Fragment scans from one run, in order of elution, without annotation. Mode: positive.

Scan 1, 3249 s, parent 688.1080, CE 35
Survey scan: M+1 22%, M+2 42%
579.9653 100
670.1229 92
508.1378 78
510.2608 57
639.9692 56
487.9644 40
568.0301 27
657.7112 24
669.3855 23
609.9811 20
486.9994 19
509.3087 18
652.0399 15
525.1594 12

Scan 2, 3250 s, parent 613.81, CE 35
596.2057 100
595.1204 77
523.3903 61
515.2864 46
417.2659 46
433.0252 45
451.2310 44
413.2455 43
604.3065 37
547.2881 37
596.8862 32
494.4910 30
577.1708 29
559.4672 29

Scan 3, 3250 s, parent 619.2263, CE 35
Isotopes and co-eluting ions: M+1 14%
439.3425 100
601.6263 47
600.3163 29
572.5637 29
419.2333 25
365.2177 19
544.9686 16
483.5030 14
315.1067 13
587.6538 12
418.2927 12
474.7376 11
471.2111 9
492.4298 8

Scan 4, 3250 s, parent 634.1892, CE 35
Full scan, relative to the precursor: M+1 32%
471.2634 100
616.3980 90
615.4942 63
432.8405 48
584.6528 46
526.3586 45
453.5322 41
472.2336 37
452.1712 30
611.2534 23
590.4129 21
588.3984 20
527.4161 20
437.3931 18

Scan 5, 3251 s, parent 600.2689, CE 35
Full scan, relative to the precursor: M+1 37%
438.3166 100
436.4001 46
454.3661 44
420.3917 14
582.3159 4
555.1799 1
480.3322 1
399.1929 1
400.2757 1
591.7890 1
353.0848 1

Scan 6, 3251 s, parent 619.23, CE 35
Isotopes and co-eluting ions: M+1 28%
439.2310 100
601.3282 35
509.5909 31
538.4270 30
559.9745 25
575.1140 20
419.3853 17
405.3578 15
346.2538 12
576.3781 10
521.8299 10
432.0388 8
600.5233 8
456.4732 8

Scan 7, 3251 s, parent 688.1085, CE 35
580.0025 100
508.1414 71
670.2792 59
567.8226 44
640.1447 38
440.1409 30
510.2870 28
669.5893 27
487.9913 27
509.0627 23
595.9391 16
515.6575 15
579.3947 15
610.2952 15

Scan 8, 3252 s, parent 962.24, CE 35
457.0443 100
943.5195 84
799.1393 55
918.6243 51
751.6005 50
684.1275 48
713.9001 46
912.1591 42
702.8810 41
723.3284 40
925.5384 37
800.3407 36
916.3417 31
599.3721 29

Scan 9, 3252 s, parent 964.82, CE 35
950.2542 100
917.7314 60
657.4783 60
437.0191 51
905.7885 49
765.4233 48
541.5881 45
391.4333 42
785.1682 40
928.3374 39
773.9643 38
699.3480 38
623.4340 37
914.5813 36

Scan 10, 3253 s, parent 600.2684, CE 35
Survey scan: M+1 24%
438.2087 100
454.3624 61
436.4553 53
420.2944 35
400.3129 18
583.3331 7
382.8378 7
484.3688 6
478.5136 4
291.0443 4
565.1191 3
570.4739 3
469.2445 3
427.3428 3

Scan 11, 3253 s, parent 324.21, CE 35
268.1587 100
212.1809 3
306.1690 2

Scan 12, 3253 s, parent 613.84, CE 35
413.4766 100
595.4389 81
544.3751 67
468.3521 51
596.2906 25
560.8913 21
570.2339 19
355.3547 11
271.0618 9
341.9883 8
467.3054 6
311.1166 6

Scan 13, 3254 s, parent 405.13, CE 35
387.1048 100
345.0048 21
315.0595 14
327.1801 11
339.1050 6
285.2326 5
355.4279 5
369.3603 4
368.7372 3
357.2416 3
361.3402 2
264.9350 2
321.2398 2
384.9900 2

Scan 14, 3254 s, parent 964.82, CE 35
765.3347 100
444.9874 58
571.9361 46
641.1673 46

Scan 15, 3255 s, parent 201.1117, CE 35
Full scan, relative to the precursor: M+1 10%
182.9991 100

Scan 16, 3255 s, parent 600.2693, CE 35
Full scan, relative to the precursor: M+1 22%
438.2934 100
454.3619 32
436.3022 23
420.4370 11
531.0502 1
204.2450 1
582.2691 1
400.7299 1

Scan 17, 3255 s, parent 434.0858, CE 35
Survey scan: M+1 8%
416.1154 100
343.8977 62
313.9807 47
386.0674 35
244.7449 7
326.3030 6
334.7566 6
350.1424 5
353.3542 5
356.3352 4
372.8919 4

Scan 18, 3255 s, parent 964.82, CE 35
723.0553 100
725.7747 89
946.4138 67
911.5276 63
793.7259 57
765.2527 56
891.0727 48
842.3703 44
860.1778 41
781.4885 39
785.4737 39
280.1288 32
766.4550 31
815.2103 30

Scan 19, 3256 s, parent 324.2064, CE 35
268.1658 100
306.1298 3
212.0466 3

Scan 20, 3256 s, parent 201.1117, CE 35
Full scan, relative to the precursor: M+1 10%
182.8869 100
165.0035 1

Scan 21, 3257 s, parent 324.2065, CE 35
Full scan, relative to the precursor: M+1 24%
268.1660 100
212.1062 3
306.1351 3

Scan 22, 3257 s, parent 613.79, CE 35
595.3038 100
513.2729 46
596.4748 33
475.2650 20
449.1943 20
496.3741 19
581.4442 17
586.2186 16
413.4849 15
342.1180 14
466.9168 10
553.3459 10
432.2324 10
435.2446 9

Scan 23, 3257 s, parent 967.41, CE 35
777.0821 100
950.7870 90
805.6657 88
567.2999 74
283.7088 51
959.0472 48
506.2977 34
768.9924 33
877.8066 30
847.3897 29
949.9267 22
949.0735 15
539.2471 14
931.2258 13

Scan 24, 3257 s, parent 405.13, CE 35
387.0800 100
345.0814 42
315.1113 20
327.0728 7
386.3759 7
356.9945 7
285.1628 7
385.1578 7
369.3260 6
368.6959 5
339.0226 4
355.1160 4
356.2943 3
297.1558 2

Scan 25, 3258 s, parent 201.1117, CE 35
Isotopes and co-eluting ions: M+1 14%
182.8855 100
191.7908 1
123.0208 1

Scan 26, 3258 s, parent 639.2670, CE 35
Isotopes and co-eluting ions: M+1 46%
439.2476 100
621.3041 5
557.6518 4
541.0883 3
621.9182 2
440.3502 2
579.5155 2
465.0771 2
562.2178 2
585.1859 2
620.6214 2
604.5408 1
549.2354 1
567.3596 1

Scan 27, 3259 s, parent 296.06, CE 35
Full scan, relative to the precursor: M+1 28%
255.0968 100
278.1463 1
233.0277 1

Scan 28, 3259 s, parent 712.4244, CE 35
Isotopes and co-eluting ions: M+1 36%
538.4158 100
694.3302 76
511.7289 43
639.4946 23
320.0684 17
541.1752 16
695.8028 15
654.9250 15
532.3071 13
512.3954 13
591.4108 12
652.2798 12
513.0303 12
677.7164 11

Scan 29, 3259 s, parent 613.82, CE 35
596.3702 100
595.3055 67
479.1552 36
395.1512 32
450.2103 26
577.1681 26
506.1265 25
553.3766 22
411.3305 21
413.1747 20
336.2990 19
451.2828 18
524.3173 17
402.4202 16

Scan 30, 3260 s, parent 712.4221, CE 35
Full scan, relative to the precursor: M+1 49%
698.3501 100
572.8546 98
663.2660 40
511.0325 34
668.2946 32
537.4788 26
366.1965 24
548.8912 22
538.4777 10
551.3948 9

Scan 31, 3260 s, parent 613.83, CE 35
596.3044 100
595.1951 87
606.4406 31
600.4767 26
468.2903 24
486.4023 24
487.1666 23
322.7567 16
349.0845 15
556.8094 15
585.4359 14
451.3124 14
597.3238 14
499.5118 13

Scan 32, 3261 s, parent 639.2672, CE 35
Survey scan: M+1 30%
439.1544 100
621.2382 10
476.3033 8
244.1287 8
626.1226 7
443.1155 5
477.2009 5
603.3367 4
381.3734 4
492.3278 4
601.4523 4
558.7320 4
622.5419 3
573.8709 3

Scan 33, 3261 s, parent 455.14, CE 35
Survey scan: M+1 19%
437.1994 100
436.2036 76
255.0434 49
329.1433 9
237.1308 6
272.9446 4
418.2423 4
419.1418 4
438.0607 2
409.1236 2
364.1509 2
374.3682 2
301.0455 2
391.6733 2

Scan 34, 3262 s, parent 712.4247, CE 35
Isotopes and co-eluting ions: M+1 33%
694.2596 100
538.3707 88
512.2513 57
685.9311 37
526.5793 33
517.9543 26
539.2048 26
652.1519 24
532.1938 24
695.9041 23
579.1629 20
669.1365 20
591.2460 16
695.2097 15

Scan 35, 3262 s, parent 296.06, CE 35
255.0302 100
272.7812 11
278.2131 7
286.8614 5
250.1731 2
169.1009 2
135.0439 2
252.2024 2
278.9906 1
277.2325 1
212.1437 1
265.1653 1

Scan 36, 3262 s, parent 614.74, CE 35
596.3951 100
597.3129 68
468.4005 30
437.4174 22
469.4642 21
578.1813 20
397.0579 18
356.0007 15
495.2631 14
563.6913 13
453.3952 12
402.2947 10
557.6930 10
420.6566 9

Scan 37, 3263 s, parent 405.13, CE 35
387.2355 100
344.9518 25
315.0941 17
285.0432 13
327.1475 12
369.0603 11
385.0333 6
338.9717 5
355.3806 5
357.1039 4
359.1694 4
367.0232 3
321.0965 3
361.1189 3

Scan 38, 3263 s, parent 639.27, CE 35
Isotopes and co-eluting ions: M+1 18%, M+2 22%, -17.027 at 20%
439.1349 100
621.3875 46
619.2276 22
488.2015 18
565.2549 10
367.1415 9
542.1685 8
458.8990 8
543.3990 8
363.0919 6

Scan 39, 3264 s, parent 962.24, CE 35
867.3005 100
854.3661 62
797.2568 20
944.8879 14
445.0997 11

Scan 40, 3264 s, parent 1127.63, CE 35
1109.4143 100
569.5262 21
803.4028 20
901.6061 19
975.6840 15
1110.4205 14
715.0723 13
665.6419 10
955.6655 10
732.5341 8
626.8246 5

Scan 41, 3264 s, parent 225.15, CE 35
207.0695 100
179.1259 13
180.9309 13
189.0683 12
183.9617 12
165.1048 11
183.1393 7
169.1219 6
146.9500 5
207.9796 4
123.0385 3
151.1145 3
139.0363 3
126.9908 3

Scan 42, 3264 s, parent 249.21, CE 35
172.9280 100
231.0504 28
114.8459 22
116.9221 17
189.0288 9
174.8811 7
135.0573 4
132.9925 3
239.9233 3
191.1966 2
202.8994 2
207.0881 2
158.1539 2
220.7541 2

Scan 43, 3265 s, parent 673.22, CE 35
654.6505 100
655.5218 50
546.9119 42
511.0707 30
664.6507 28
637.5494 28
604.2122 25
581.0368 19
645.7900 16
584.4775 16
527.1683 15
436.2540 14
381.3231 14
629.3358 14

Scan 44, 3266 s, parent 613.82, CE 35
595.4501 100
596.3610 36
362.3384 22
452.2589 17
590.7742 14
604.2774 13
514.2325 13
426.4938 12
473.1366 11
381.2510 11
512.7444 11
553.4457 10
519.1398 10
339.0152 10

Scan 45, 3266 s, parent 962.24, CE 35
776.4456 100
675.2471 60
902.1807 51
903.0522 36
907.2068 35
706.3624 29
709.9779 29
853.4592 29
838.3182 22
878.7582 18
944.2803 11

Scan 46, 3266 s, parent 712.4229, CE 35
696.2462 100
677.3060 99
694.9520 94
551.2429 92
533.3572 72
593.5034 41
673.3376 38
331.8351 32
659.0626 32
333.1039 31
668.9131 30
539.2249 30
552.8804 26
669.5604 26

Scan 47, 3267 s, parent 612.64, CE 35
595.0635 100
593.0422 87
599.7290 69
581.5861 61
432.2772 52
420.3198 31
363.3242 29
576.2200 26
568.4333 24
413.4147 22
387.3101 22
479.4120 21
450.2079 20
451.2781 13

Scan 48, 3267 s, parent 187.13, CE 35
168.9495 100
150.8943 42
157.1174 10
169.8933 9
159.1249 7
122.9724 6
87.0031 5
145.1189 5
125.0039 3
140.9725 3
113.0544 3
142.9504 3
92.9500 3
116.8738 3

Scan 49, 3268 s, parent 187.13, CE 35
169.0288 100
150.8575 25
157.0803 10
145.9139 8
159.0694 7
126.9972 7
145.1275 5
170.0541 5
122.8375 4
139.1532 3
115.0578 2
141.1156 2
129.1464 2
110.8674 2

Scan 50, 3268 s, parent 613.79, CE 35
595.6424 100
596.4614 77
373.3149 50
498.1953 45
609.6742 44
433.3833 42
577.0945 41
446.2994 30
321.3141 30
385.2988 28
451.1643 27
315.9258 26
426.9014 25
482.4257 24

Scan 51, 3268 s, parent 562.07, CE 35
547.1351 100
499.2333 49
544.1919 47
372.2547 47
523.1923 44
505.3979 40
532.4394 39
308.1390 32
430.2219 30
272.3270 28
371.2825 28
501.3062 28
526.2901 28
543.3436 27

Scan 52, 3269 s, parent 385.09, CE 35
367.1184 100
295.0073 88
325.1276 68
349.0270 38
277.0304 21
366.3469 21
258.9662 13
293.3314 7
337.1451 7
306.7319 5
324.1160 5
270.1769 4
202.0569 4
252.0639 4

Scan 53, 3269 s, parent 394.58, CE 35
377.3921 100
376.2956 96
359.1163 46
358.3602 41
319.1544 27
334.2402 27
351.0436 26
278.1562 25
362.3165 18
309.0217 16
173.0339 16
335.0240 12
252.3042 10
335.8275 8

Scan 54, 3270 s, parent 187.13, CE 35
169.0088 100
150.9771 70
169.9402 8
163.9668 4
108.9083 3
122.9996 3
172.0119 3
145.0665 2
127.0799 2
94.9628 2
114.1212 2
143.0054 1

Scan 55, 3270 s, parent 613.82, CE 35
449.4390 100
595.6319 98
590.8964 66
553.1744 58
569.2874 57
489.4166 46
364.1624 46
485.4097 32
434.1583 28
523.5386 28
395.2547 25
409.4608 23
416.2415 21
437.2482 21

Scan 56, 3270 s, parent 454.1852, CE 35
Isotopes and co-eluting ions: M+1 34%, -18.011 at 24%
436.2163 100
418.3452 3
408.2306 1

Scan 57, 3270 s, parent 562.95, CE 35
527.2288 100
545.1374 68
544.2015 60
517.9167 24
545.7535 22
530.9741 21
354.8885 16
461.1125 16
502.4221 15
472.7618 15
523.1468 15
414.0729 13
400.4909 13
436.9559 13

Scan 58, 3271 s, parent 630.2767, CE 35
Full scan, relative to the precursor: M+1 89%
468.2568 100
466.3907 29
484.2889 28
450.3790 22
612.2314 11
454.3816 8
436.1166 6
396.0969 4
453.6939 4
509.3169 4
611.3712 3
556.0317 3
539.9876 2
621.6110 2

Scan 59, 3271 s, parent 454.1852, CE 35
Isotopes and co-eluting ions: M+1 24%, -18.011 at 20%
436.2841 100
418.2751 3

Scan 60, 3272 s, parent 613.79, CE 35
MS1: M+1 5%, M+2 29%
595.2864 100
596.4261 52
553.4691 21
604.4785 20
597.9882 19
559.2891 16
523.6240 16
488.8955 16
493.3835 16
452.0446 13
451.4356 13
568.3102 12
352.3489 11
471.1527 8

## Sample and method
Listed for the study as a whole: food metagenome, blank sample
Mass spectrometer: LTQ-FT (Thermo Fisher Scientific)
This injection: organism: food metagenome; food: Honey
Title: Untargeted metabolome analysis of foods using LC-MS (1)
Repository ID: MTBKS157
